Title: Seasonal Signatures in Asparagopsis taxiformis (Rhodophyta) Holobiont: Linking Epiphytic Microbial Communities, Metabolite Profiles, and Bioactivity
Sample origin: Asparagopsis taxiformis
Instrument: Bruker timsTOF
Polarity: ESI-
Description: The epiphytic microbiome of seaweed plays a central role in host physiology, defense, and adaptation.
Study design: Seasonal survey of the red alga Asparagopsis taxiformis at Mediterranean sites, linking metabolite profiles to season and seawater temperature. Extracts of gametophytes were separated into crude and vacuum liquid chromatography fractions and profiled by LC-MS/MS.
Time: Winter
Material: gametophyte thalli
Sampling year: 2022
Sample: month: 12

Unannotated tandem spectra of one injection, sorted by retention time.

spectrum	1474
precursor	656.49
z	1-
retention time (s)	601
281.25,8
281.25,7
312.28,8
312.30,11
321.00,6
374.24,27
375.24,6
375.70,6
376.24,6
400.25,6
656.49,100

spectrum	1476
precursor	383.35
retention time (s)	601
205.93,5
383.35,100

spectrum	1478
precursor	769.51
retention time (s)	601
126.91,100
153.00,4
250.19,4
255.23,7
303.23,4
532.27,4
767.49,33
769.50,30

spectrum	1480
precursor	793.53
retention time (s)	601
126.91,4
256.23,2
283.26,2
791.50,7
793.44,2
793.52,100

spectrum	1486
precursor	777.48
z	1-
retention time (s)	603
247.17,6
249.19,100
250.19,15
251.20,6
253.10,2
485.28,14
717.46,3

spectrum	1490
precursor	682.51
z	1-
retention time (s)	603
126.91,32
400.25,45
503.30,14
682.51,100

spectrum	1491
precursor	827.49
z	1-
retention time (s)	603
235.08,2
247.17,72
248.17,15
253.09,6
301.22,100
302.22,16
303.22,2
483.26,6
537.31,13
538.31,3
767.47,3

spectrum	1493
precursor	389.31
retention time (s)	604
329.29,100

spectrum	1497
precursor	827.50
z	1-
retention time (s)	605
235.08,4
247.17,70
248.17,9
253.09,5
301.22,100
302.22,25
303.23,3
483.26,7
537.31,13
538.31,4
767.48,2

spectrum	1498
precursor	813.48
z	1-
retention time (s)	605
235.08,2
247.17,62
248.17,10
253.09,7
280.19,3
301.22,100
302.22,16
321.21,3
483.26,4
537.31,12
538.31,3
727.46,10
728.46,3
768.48,4
795.53,5
796.54,2
813.48,12
813.54,5

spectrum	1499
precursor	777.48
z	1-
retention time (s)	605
235.08,3
247.17,4
249.19,100
250.19,12
251.20,4
253.10,2
485.28,10
486.28,3
717.46,3

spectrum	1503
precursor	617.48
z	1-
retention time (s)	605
241.21,17
241.22,19
255.23,13
284.26,12
284.27,16
285.27,22
363.18,100
364.19,12
374.24,12
531.38,68
532.38,23
601.45,80
602.46,56
602.51,16
617.44,22
617.49,44
